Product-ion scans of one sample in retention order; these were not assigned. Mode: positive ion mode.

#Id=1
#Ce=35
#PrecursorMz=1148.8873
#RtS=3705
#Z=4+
ProductMz,rel. int.
657.3932,38
714.0284,73
770.7006,113
813.5707,52
820.5681,64
827.3792,96
867.8246,69
869.7251,57
876.6877,369
905.2030,62
912.1686,68
917.2476,79
926.3010,370
961.6947,450
1122.1299,56
1137.4966,59
1334.6624,999
1335.4888,212
1358.1173,55
1369.8606,229
1370.5385,351
1419.9110,626
1420.7522,62
1469.2479,277
1469.9769,69
1526.0352,79
1582.5067,70
1610.4795,62
//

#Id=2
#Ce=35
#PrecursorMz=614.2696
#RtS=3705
ProductMz,rel. int.
267.2598,51
307.1836,104
316.3541,60
366.0809,72
387.2369,74
409.3145,96
410.7108,72
432.3606,56
437.0657,95
438.2964,56
448.2869,49
449.3450,67
450.1606,75
472.6749,65
477.5017,120
487.4953,53
506.3694,64
541.2070,69
556.5319,99
568.7163,193
569.4921,298
570.4768,270
576.4159,65
583.0041,81
585.4373,65
595.4335,663
596.3573,999
597.3174,73
//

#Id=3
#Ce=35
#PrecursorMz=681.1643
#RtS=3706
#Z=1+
ProductMz,rel. int.
258.1661,47
286.1018,106
301.1202,999
342.9940,20
351.3808,15
433.2293,23
463.2469,41
505.2405,33
513.4343,12
549.1815,537
559.3923,12
585.1757,13
595.1641,68
621.4089,16
627.1138,11
637.4298,32
648.0856,22
649.1944,27
653.4387,11
662.2849,40
663.3277,84
//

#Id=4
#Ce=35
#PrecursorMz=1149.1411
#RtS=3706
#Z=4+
ProductMz,rel. int.
686.5079,69
714.5455,62
762.5093,83
770.3905,132
771.0397,109
820.3451,96
827.1040,347
869.8336,65
876.8027,325
877.5228,136
912.1995,155
912.9136,62
926.4941,358
961.8674,458
962.7302,200
1334.6696,999
1335.5382,818
1369.8544,147
1370.6017,612
1371.7708,89
1419.6737,232
1420.3497,445
1469.2577,267
1469.9648,396
1525.8268,147
1526.7781,150
1582.8489,58
1610.1580,96
//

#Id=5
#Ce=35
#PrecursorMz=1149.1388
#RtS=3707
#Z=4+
ProductMz,rel. int.
686.7677,55
713.9330,92
770.7686,143
818.4131,59
827.3937,264
867.9705,75
876.7047,206
877.5784,136
905.2240,115
912.3434,72
926.2125,394
927.0991,78
961.8545,522
962.6133,205
1334.7776,999
1335.4890,598
1358.3925,59
1370.1724,370
1370.8307,332
1371.6805,56
1419.3271,65
1420.1190,445
1421.0042,69
1469.1768,205
1470.0155,255
1526.1010,185
1582.8605,59
1610.5861,83
//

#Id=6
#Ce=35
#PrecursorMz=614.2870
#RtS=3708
ProductMz,rel. int.
203.1493,60
279.3006,50
349.3250,54
351.0075,46
384.3535,53
385.2559,73
437.0991,67
448.7112,60
450.1358,68
496.5735,74
497.7183,43
521.3535,43
525.3890,65
527.4136,68
535.5178,52
551.9955,78
555.5114,56
556.3380,153
567.6799,67
569.4171,223
570.4665,146
578.1517,43
581.5534,97
582.5118,52
585.3082,58
595.4031,253
596.4246,999
597.2252,98
//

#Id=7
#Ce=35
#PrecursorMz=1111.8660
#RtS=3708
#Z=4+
ProductMz,rel. int.
500.7385,100
528.5571,89
560.5885,71
597.1663,61
634.9005,133
648.5665,128
695.6422,146
705.0317,999
736.8715,78
753.4763,128
839.3275,88
850.8215,107
859.6333,115
883.6366,102
1012.5032,63
1026.1401,77
1081.5747,72
1091.5886,89
1093.8292,77
1168.1895,162
1325.7372,162
1363.3239,180
1365.4567,66
1408.6847,167
1469.9535,245
1486.2267,245
1518.4371,873
1575.0096,113
//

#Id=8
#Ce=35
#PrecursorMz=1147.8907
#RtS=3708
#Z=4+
ProductMz,rel. int.
323.0860,465
347.3396,362
469.5045,129
470.9366,263
683.3563,170
856.4277,179
905.2487,369
931.7490,180
938.5757,122
941.3268,491
972.5868,132
985.6224,764
990.0725,288
1000.6182,789
1015.3074,132
1062.6541,329
1087.6046,999
1096.0153,319
1103.7677,340
1105.3779,519
1107.1431,401
1119.3030,266
1170.6472,180
1565.9801,411
//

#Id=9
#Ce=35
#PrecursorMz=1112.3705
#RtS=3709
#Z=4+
ProductMz,rel. int.
492.2421,20
497.1292,21
625.3097,20
648.3834,175
691.3252,47
704.8956,112
705.5891,36
737.1658,28
851.4896,25
859.6633,42
1012.8303,100
1035.4742,52
1050.1527,20
1050.7777,63
1069.9039,24
1093.9386,23
1094.8136,26
1295.7175,49
1353.7618,29
1364.1351,272
1377.6869,25
1408.9332,147
1413.5309,25
1442.9077,33
1518.7505,999
1519.5511,65
1551.2286,47
1575.7493,59
//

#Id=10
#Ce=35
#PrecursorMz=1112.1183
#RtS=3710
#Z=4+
ProductMz,rel. int.
519.8934,61
534.2955,54
565.4234,37
598.9951,52
625.9633,82
634.6702,44
639.9456,97
648.4282,85
705.0564,175
737.1558,63
803.4276,64
859.6256,59
885.7367,37
886.7521,73
905.9171,41
909.7047,42
931.1923,39
1012.7562,218
1024.0244,36
1050.5979,121
1081.8192,86
1091.7446,35
1093.6199,35
1295.5024,73
1364.0193,243
1518.5217,999
1575.1215,82
1631.4402,78
//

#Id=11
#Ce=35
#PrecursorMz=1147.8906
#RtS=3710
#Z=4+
ProductMz,rel. int.
397.1696,367
451.2726,112
538.3420,380
630.3898,168
666.3617,112
698.2119,175
817.1963,116
818.4879,207
886.5663,100
922.0748,452
982.6938,106
1018.8169,106
1074.0237,62
1125.1223,661
1131.0210,91
1164.6864,186
1247.7192,999
1297.0493,292
1379.3131,827
1554.6946,477
//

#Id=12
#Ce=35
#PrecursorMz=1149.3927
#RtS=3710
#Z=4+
ProductMz,rel. int.
770.3607,72
771.2184,81
827.2103,132
828.1753,54
867.9794,54
869.0902,43
870.1080,46
876.8519,280
877.6293,80
905.2889,86
912.3260,81
926.3623,258
927.1588,120
961.8770,366
962.6792,173
1334.9961,999
1335.9254,307
1370.5802,439
1371.4272,173
1419.8323,231
1420.6091,296
1469.1060,68
1469.8300,114
1470.4706,83
1525.9440,56
1526.6923,86
1582.7903,40
1610.6410,46
//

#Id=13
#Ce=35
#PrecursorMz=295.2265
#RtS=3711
ProductMz,rel. int.
135.0978,12
149.0417,16
151.1101,18
161.0626,11
165.1525,28
170.9641,18
175.1577,11
179.1709,18
241.2535,31
249.2597,14
259.2964,44
267.0168,13
277.1882,999
//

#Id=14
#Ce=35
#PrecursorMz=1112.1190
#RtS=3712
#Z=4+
ProductMz,rel. int.
630.7147,64
639.6290,35
648.3519,148
695.9769,62
704.9436,150
746.6703,52
796.3741,43
803.2017,77
859.2660,60
979.1606,57
1000.2175,81
1012.8647,124
1035.0957,56
1045.0768,41
1054.0066,43
1080.8159,38
1093.4994,149
1178.2495,38
1255.8159,48
1295.8087,36
1363.9509,82
1408.9062,83
1413.4712,114
1469.8652,32
1510.1663,33
1518.5326,999
1527.0333,86
1574.9639,36
//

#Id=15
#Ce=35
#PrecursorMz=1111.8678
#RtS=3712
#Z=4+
ProductMz,rel. int.
374.3672,119
435.6055,129
547.7469,159
573.8936,319
642.5665,93
645.4046,238
718.1362,112
727.3663,159
789.0245,636
838.7805,477
877.2650,205
947.2178,190
971.2539,62
980.6847,102
999.7753,120
1015.5088,115
1067.1973,142
1075.7070,132
1093.6453,999
1094.2458,63
1103.5824,489
1182.1982,128
1311.9325,84
1519.3619,98
//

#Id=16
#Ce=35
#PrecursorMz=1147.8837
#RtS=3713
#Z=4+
ProductMz,rel. int.
610.9073,190
763.5763,141
808.4153,362
843.3407,102
924.9475,290
985.7417,490
1013.3080,999
1028.1252,87
1048.9148,124
1067.7748,380
1073.2944,697
1133.5754,219
//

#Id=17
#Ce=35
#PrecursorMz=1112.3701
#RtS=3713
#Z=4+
ProductMz,rel. int.
591.8016,32
639.6749,23
648.3268,125
648.9905,20
695.9819,28
704.9172,196
737.2151,16
927.5692,15
1012.8167,114
1013.8115,22
1018.5769,22
1050.4103,66
1088.4208,66
1093.4525,19
1279.9280,22
1295.5820,37
1364.1868,111
1365.1200,30
1409.0354,92
1409.9624,33
1487.0687,22
1518.6951,999
1519.5839,142
1564.6344,19
1575.1522,32
1576.8207,18
1631.9672,15
1724.0524,15
//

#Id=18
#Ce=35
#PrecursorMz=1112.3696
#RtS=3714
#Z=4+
ProductMz,rel. int.
514.4683,36
582.9147,44
590.2921,48
592.0051,88
605.5054,42
626.9241,54
634.6129,36
639.8030,56
648.0583,71
695.9672,72
705.0187,625
737.0918,42
859.6550,92
951.7373,41
1012.8567,263
1013.5349,47
1023.4812,59
1050.5251,108
1235.4708,41
1295.8909,54
1364.1036,202
1375.0353,37
1408.8552,168
1487.2399,41
1518.3838,999
1519.1874,983
1550.5437,89
1575.3383,162
//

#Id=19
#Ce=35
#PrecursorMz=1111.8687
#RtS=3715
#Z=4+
ProductMz,rel. int.
519.3207,304
621.3564,97
653.1349,598
716.3872,591
771.7512,65
796.4493,240
863.2632,999
904.7802,152
931.5394,97
949.3657,665
1023.1768,328
1063.8774,229
1067.3259,971
1075.5635,302
1077.9056,108
1079.9473,919
1083.6179,302
1093.0928,241
1093.8330,218
1129.2640,439
1251.5978,282
1409.0253,130
//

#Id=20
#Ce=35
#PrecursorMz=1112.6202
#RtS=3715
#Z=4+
ProductMz,rel. int.
526.8326,22
591.9258,60
639.7688,23
648.6074,150
691.0242,24
696.2697,49
696.9806,24
704.9792,232
705.7899,57
737.0527,27
859.5380,32
860.2975,26
1012.9060,251
1013.8925,26
1050.9158,38
1094.5923,23
1295.9563,22
1364.1832,119
1364.9663,32
1408.8312,68
1409.9012,28
1414.1398,20
1486.8646,30
1518.8116,999
1519.7316,253
1551.1823,32
1575.6652,65
1576.3154,26
//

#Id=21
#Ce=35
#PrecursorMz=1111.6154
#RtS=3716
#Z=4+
ProductMz,rel. int.
553.1011,53
623.4706,196
919.5444,65
939.5958,515
948.6859,426
991.5398,215
1003.5463,71
1006.6409,95
1023.0188,190
1079.5259,232
1083.6847,135
1093.3240,568
1139.7498,999
1518.4198,75
1827.4913,334
//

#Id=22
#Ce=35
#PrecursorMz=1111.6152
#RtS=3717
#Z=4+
ProductMz,rel. int.
547.6843,548
553.3885,179
591.0461,115
647.0532,999
752.5170,132
767.2043,187
790.3080,404
801.6490,385
829.1063,346
946.3468,215
949.8812,279
990.9012,174
1005.0317,510
1067.7428,607
1093.7444,971
1150.8367,288
//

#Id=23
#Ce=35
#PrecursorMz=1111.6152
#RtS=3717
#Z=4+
ProductMz,rel. int.
591.6589,50
625.4561,15
639.9440,17
648.2473,39
648.8875,59
696.1502,38
705.1749,205
737.1833,18
859.7655,31
988.7332,19
1012.7416,89
1013.4932,36
1050.6964,20
1069.2874,22
1094.5487,14
1182.6091,14
1295.7334,25
1364.2286,130
1364.9780,34
1408.8822,66
1410.0106,40
1413.4415,18
1414.1184,16
1470.3348,28
1519.0087,999
1520.3240,15
1575.4325,64
1631.8685,23
//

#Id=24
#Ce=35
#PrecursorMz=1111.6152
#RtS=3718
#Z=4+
ProductMz,rel. int.
489.4493,475
741.4808,409
815.6185,106
947.2075,307
948.5359,391
980.6923,586
1067.9762,434
1075.5942,552
1094.2144,999
//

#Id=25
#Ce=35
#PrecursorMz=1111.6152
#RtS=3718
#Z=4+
ProductMz,rel. int.
535.3906,14
591.9576,31
639.5426,30
648.6095,75
691.2654,13
696.4942,52
705.1479,203
706.2139,21
755.4917,12
860.0137,26
910.0306,12
954.4965,11
1012.6222,19
1013.2694,163
1014.1980,12
1050.8311,36
1069.6956,18
1364.1263,82
1364.9722,55
1408.8656,56
1409.8143,52
1410.6703,14
1487.2114,13
1518.3829,80
1519.3547,999
1520.6105,26
1575.6606,32
1576.4520,20
//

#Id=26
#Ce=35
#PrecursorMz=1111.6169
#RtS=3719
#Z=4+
ProductMz,rel. int.
590.9421,18
591.8831,29
613.2247,24
625.9343,25
639.6125,19
648.5302,152
649.3998,22
673.2135,24
696.0441,50
704.9465,210
705.6761,81
737.2019,23
859.7476,56
1012.8533,163
1013.5492,67
1050.6678,35
1069.7117,30
1182.6772,24
1295.7032,18
1364.2174,104
1365.0643,32
1408.8116,59
1409.9069,65
1518.8365,999
1519.7456,443
1551.1902,34
1575.3427,51
1576.0740,46
//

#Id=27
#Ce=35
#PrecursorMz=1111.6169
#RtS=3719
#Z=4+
ProductMz,rel. int.
591.4950,28
592.2085,15
639.5433,43
648.5401,129
649.5586,15
696.2518,41
697.2411,23
705.1820,297
706.0974,36
753.5398,19
859.8135,47
1013.2568,240
1050.9788,49
1182.6045,16
1295.6882,26
1296.8712,21
1364.2053,98
1365.0414,97
1408.9193,78
1409.9127,57
1410.8176,21
1414.0936,41
1470.6334,36
1486.4916,17
1518.7513,539
1519.5931,999
1575.2708,23
1576.1656,68
//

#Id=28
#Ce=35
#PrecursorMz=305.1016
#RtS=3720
ProductMz,rel. int.
203.0113,999
287.1982,22
//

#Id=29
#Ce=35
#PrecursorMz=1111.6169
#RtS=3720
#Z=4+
ProductMz,rel. int.
709.3920,130
795.1159,112
834.4786,400
864.2654,144
909.8279,258
928.7916,333
947.5016,331
989.8263,163
998.7422,642
1051.5850,104
1065.7148,157
1067.0396,999
1093.1626,381
1313.6089,671
//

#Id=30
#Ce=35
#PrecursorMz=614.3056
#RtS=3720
ProductMz,rel. int.
373.1023,51
412.2898,36
432.2369,104
442.2709,38
446.0645,36
448.7289,46
453.3966,35
460.1879,53
469.5140,58
474.6920,42
499.1122,39
508.3912,99
530.3552,56
535.3964,94
539.1965,41
543.2960,35
556.4854,58
568.2824,60
569.2892,146
570.3223,95
578.2853,155
585.5682,90
586.5638,56
595.3005,370
596.2869,999
597.2704,61
601.4478,115
604.9779,67
//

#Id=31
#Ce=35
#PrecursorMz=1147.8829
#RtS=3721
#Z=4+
ProductMz,rel. int.
687.0624,50
705.2563,68
770.6175,188
818.2550,67
820.1368,130
826.9858,97
867.5996,78
876.7819,274
904.7583,66
905.8633,44
912.2919,74
926.2306,291
953.1084,42
961.6108,427
962.3842,170
1301.1306,51
1334.2292,497
1334.8965,999
1370.0687,403
1419.5712,572
1420.4116,84
1468.9736,237
1470.0566,67
1525.5205,61
1526.5417,73
1582.2596,43
1610.5127,41
1674.3142,39
//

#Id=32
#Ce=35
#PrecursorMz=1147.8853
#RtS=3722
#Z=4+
ProductMz,rel. int.
516.8207,200
686.3993,180
763.8828,461
826.8706,316
862.6261,160
868.1940,152
876.3813,354
938.5302,103
961.5585,128
994.5359,131
1027.0282,236
1032.0776,132
1045.9396,152
1051.9561,111
1087.5493,134
1094.7729,105
1128.6453,181
1129.8965,434
1137.2803,158
1301.6465,157
1334.5402,999
1335.5117,395
1370.0372,248
1419.4573,914
1469.1721,162
1525.5963,699
1526.5352,404
1609.4694,242
//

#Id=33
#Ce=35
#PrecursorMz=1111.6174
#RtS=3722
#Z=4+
ProductMz,rel. int.
536.1263,18
583.3036,24
639.7922,23
648.5818,156
649.5536,22
695.9692,37
696.8035,33
704.8311,150
705.5802,243
810.0957,18
859.8335,54
1013.2241,251
1050.8738,51
1069.7021,18
1295.7982,27
1296.8201,33
1316.5706,21
1364.2169,89
1364.9551,145
1408.7955,76
1409.8622,62
1414.1283,49
1487.3638,25
1518.8002,652
1519.6469,999
1521.1093,37
1575.4092,57
1576.0736,70
//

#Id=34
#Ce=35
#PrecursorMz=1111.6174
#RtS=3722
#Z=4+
ProductMz,rel. int.
535.5758,22
592.2311,79
639.6022,29
648.2611,92
649.1417,96
695.9487,37
696.6680,46
705.2252,316
706.1608,92
737.2279,31
859.6050,28
860.4253,46
1013.4395,342
1050.9070,76
1069.6305,23
1295.7916,21
1364.2301,90
1364.8944,74
1365.6332,60
1408.9091,80
1409.9115,72
1410.9821,49
1414.3380,24
1518.6260,171
1519.3395,999
1520.1508,602
1575.3534,21
1576.3190,69
//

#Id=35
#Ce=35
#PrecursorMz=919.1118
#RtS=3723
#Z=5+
ProductMz,rel. int.
622.4395,436
648.5538,393
686.5415,725
705.0342,446
761.5141,564
770.7403,634
817.9717,581
827.0208,583
827.6580,521
856.7460,410
867.4066,320
868.0689,509
876.6035,663
890.1619,741
938.2739,428
952.5815,335
961.8748,995
980.0030,715
994.6533,448
995.3772,524
1017.7122,342
1044.4148,424
1073.7163,441
1137.3654,999
1334.6708,931
1335.7025,386
1419.6088,369
1420.4152,337
//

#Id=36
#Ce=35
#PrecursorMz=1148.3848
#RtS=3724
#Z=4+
ProductMz,rel. int.
477.2195,146
600.3181,180
622.6243,411
669.3200,170
685.4114,235
811.4531,244
826.8818,474
827.6364,376
867.8904,157
876.5516,999
938.6639,245
961.2863,783
961.9027,152
986.2108,147
1087.8374,143
1129.5479,408
1308.8867,152
1334.2960,881
1369.9066,560
1370.8931,308
1395.2079,309
1411.0111,226
1419.6700,696
1429.8593,229
1469.0420,436
1525.3999,166
1536.8623,723
1624.7285,230
//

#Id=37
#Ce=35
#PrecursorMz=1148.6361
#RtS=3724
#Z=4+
ProductMz,rel. int.
686.7629,57
761.4791,69
770.8194,133
818.6445,68
827.0338,111
856.7661,63
867.7181,77
869.8826,44
876.6404,372
905.3318,126
912.5631,44
926.1354,149
926.9292,74
953.6555,51
961.8046,343
962.7246,56
1301.9622,47
1334.5751,999
1335.4866,262
1369.8517,209
1370.5186,335
1419.5868,242
1420.3855,280
1469.0475,192
1469.9526,62
1525.7014,92
1526.6469,59
1610.1627,95
//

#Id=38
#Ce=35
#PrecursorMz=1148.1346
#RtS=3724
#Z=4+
ProductMz,rel. int.
331.2278,73
467.9736,190
547.9092,171
577.5463,161
641.3091,73
647.4694,564
659.5122,142
665.1342,62
817.3394,184
856.7323,89
879.6036,71
899.5541,236
956.5552,200
968.8833,273
983.4828,145
985.2072,84
1004.4109,408
1037.0948,999
1044.6072,82
1111.5129,142
1129.7179,371
1441.0486,166
1494.3199,197
1508.4622,336
//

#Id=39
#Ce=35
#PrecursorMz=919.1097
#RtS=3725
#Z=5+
ProductMz,rel. int.
622.5054,293
686.6343,637
704.8113,423
742.8761,237
743.5843,274
761.3710,223
761.9982,232
770.5590,380
817.9509,239
826.9133,497
827.7921,215
856.8461,523
867.3630,571
868.2495,264
876.6348,809
889.9066,579
890.7134,222
938.2568,285
952.6960,344
961.8787,669
979.9416,269
994.7995,508
1044.3071,456
1073.5878,207
1137.4797,685
1183.7328,256
1334.7277,999
1419.6023,211
//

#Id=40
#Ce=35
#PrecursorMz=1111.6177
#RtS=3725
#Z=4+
ProductMz,rel. int.
583.1003,24
592.1223,40
592.7346,21
639.7962,36
648.7064,109
649.5223,36
696.0987,31
705.2087,270
706.0886,68
737.4568,21
859.8073,36
860.5883,31
1012.8802,28
1013.5422,227
1051.1420,35
1296.8337,22
1364.3290,48
1365.0930,122
1408.7950,51
1409.8864,50
1410.9403,46
1414.0741,27
1487.8843,32
1518.7583,262
1519.6158,999
1520.5035,170
1575.3824,22
1576.2806,47
//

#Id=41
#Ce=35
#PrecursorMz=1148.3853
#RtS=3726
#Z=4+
ProductMz,rel. int.
488.1950,99
503.6703,82
505.3904,125
634.5032,101
682.5615,102
696.8260,163
869.6763,246
905.0698,123
912.0894,107
913.5991,90
926.3103,203
961.8768,238
987.0728,132
1006.7885,189
1053.4766,128
1054.6727,110
1085.8289,83
1102.0222,141
1104.7473,123
1194.3247,83
1293.9707,85
1296.8779,99
1334.7719,999
1370.0364,527
1419.6843,208
1468.7953,252
1474.4592,186
1525.9207,182
//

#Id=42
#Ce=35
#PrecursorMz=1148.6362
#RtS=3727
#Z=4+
ProductMz,rel. int.
714.3727,113
761.5148,63
770.5180,118
818.1510,89
826.9922,519
868.2092,68
876.6561,452
877.4507,97
905.0375,182
905.9685,141
912.0740,98
926.4172,464
938.3054,71
961.6749,612
962.6461,85
1308.5293,81
1334.4138,907
1335.1625,999
1369.7880,318
1370.4701,434
1371.1041,124
1419.2511,255
1420.0812,710
1469.2239,337
1470.0527,272
1525.7357,272
1526.5436,70
1673.9208,59
//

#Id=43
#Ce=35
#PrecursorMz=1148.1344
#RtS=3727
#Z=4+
ProductMz,rel. int.
379.3495,514
385.3168,350
790.4982,294
817.1129,180
827.0984,853
841.6675,753
865.3824,509
985.1396,999
1015.2200,191
1017.8026,201
1027.2819,901
1032.8196,609
1087.3752,792
1103.5603,714
1104.8690,368
1129.6733,413
1418.6075,840
1970.4636,520
//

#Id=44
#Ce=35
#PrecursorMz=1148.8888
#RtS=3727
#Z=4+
ProductMz,rel. int.
761.7358,57
762.7687,55
770.5225,101
771.1626,52
818.3478,39
820.3575,42
827.2239,218
862.8110,47
869.9288,51
876.5144,164
877.1639,211
905.0742,55
926.0587,158
926.7185,165
961.8302,597
1137.3013,55
1334.6930,999
1335.5149,468
1370.2035,418
1370.9897,232
1419.2526,69
1420.0051,493
1469.3383,252
1470.3278,90
1525.9650,150
1527.0580,59
1582.5460,81
1610.1254,106
//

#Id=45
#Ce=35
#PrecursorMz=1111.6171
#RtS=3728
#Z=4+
ProductMz,rel. int.
535.5027,19
592.1437,72
639.5284,39
640.6036,20
648.2725,64
649.0706,102
696.2344,51
697.1530,28
704.8941,134
705.4966,160
706.1279,60
737.0802,22
859.5848,19
860.3463,40
1012.8907,58
1013.6060,232
1051.0598,39
1364.3309,81
1365.1348,133
1365.9603,19
1408.7563,65
1409.7815,58
1410.8936,31
1518.4049,67
1519.3263,999
1520.1693,626
1575.8513,40
1576.6105,47
//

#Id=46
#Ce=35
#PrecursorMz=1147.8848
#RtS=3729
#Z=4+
ProductMz,rel. int.
517.5834,379
617.4170,384
618.2872,353
627.3495,156
697.4551,109
723.4796,233
804.5824,262
824.7902,420
856.0935,711
865.4188,151
881.3496,192
913.0168,853
922.4783,165
989.1317,335
1043.0898,310
1047.9556,66
1059.4926,272
1064.6333,999
1103.2802,191
1126.0808,193
1131.1980,472
1172.4050,99
1334.6243,598
//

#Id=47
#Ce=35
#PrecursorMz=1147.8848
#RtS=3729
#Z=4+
ProductMz,rel. int.
714.0408,75
770.5264,82
827.0867,91
827.8375,120
867.8551,71
869.9772,51
876.7341,378
877.6428,69
905.3240,90
912.2113,96
926.2618,362
953.2140,60
961.7634,387
962.6464,84
1334.0475,48
1334.7495,999
1335.5104,424
1370.2252,380
1370.9344,130
1419.3278,121
1420.0819,489
1420.8936,57
1468.7245,63
1469.5918,194
1525.6429,93
1526.4415,122
1610.0421,98
1673.8502,53
//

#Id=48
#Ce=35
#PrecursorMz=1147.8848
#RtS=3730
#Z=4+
ProductMz,rel. int.
686.5209,41
706.0818,39
762.2415,43
770.7023,155
820.0612,39
827.3583,179
862.4154,41
870.3381,60
876.7880,264
877.7301,52
905.2761,121
912.4219,86
926.2933,306
927.1118,83
961.6316,288
962.3719,233
1334.8124,999
1335.5676,482
1369.9147,75
1370.6180,416
1371.6085,77
1419.4159,79
1420.3660,479
1469.3501,138
1470.1403,216
1525.9003,78
1526.6277,101
1610.2299,94
//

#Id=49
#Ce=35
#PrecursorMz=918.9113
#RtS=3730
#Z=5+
ProductMz,rel. int.
622.5076,338
686.7609,726
705.3652,328
714.4188,453
761.3738,606
761.9746,406
770.5330,496
793.2816,269
817.9012,470
827.0921,481
856.9133,655
867.7258,539
876.5500,523
890.3083,589
900.2293,204
946.8572,325
952.7815,246
961.7636,922
963.7894,245
979.8868,350
981.0674,222
994.9017,858
1044.2125,411
1044.8636,288
1137.3080,528
1334.7810,999
1370.2526,246
1419.4147,268
//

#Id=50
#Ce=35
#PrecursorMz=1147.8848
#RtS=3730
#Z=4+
ProductMz,rel. int.
770.6915,235
820.5087,69
827.2537,333
828.1759,86
868.8407,78
876.8597,458
877.6681,142
905.0853,85
905.8097,99
912.2465,105
925.9462,136
926.7842,379
952.9417,77
961.9115,477
962.7058,317
1334.7603,999
1335.4196,838
1336.0863,452
1369.9100,97
1370.8137,881
1371.9301,74
1419.7875,376
1420.6249,607
1469.2720,223
1469.9043,209
1470.6265,145
1526.3751,221
1610.2250,80
//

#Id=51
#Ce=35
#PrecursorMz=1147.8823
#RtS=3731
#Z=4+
ProductMz,rel. int.
714.1955,49
770.6331,175
819.9883,43
827.1038,180
848.7844,44
867.8042,42
876.7731,205
877.6720,48
905.3265,40
912.6766,40
926.2510,186
927.0842,81
938.2592,41
961.8059,455
962.6664,57
1334.3253,268
1335.1134,999
1336.1530,85
1357.9889,42
1370.1943,298
1371.0096,257
1419.2814,81
1420.0720,406
1420.9596,47
1469.1960,186
1469.9882,189
1525.7933,93
1526.6464,79
//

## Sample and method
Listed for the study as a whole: Petroselinum crispum, blank sample
Instrument: LTQ-FT (Thermo Fisher Scientific)
Run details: tissue: shoot; organism: Petroselinum crispum; treatment: cultivation shelf grown; cultivar: Paramount
Project: LC-MS analysis of parsley
Accession: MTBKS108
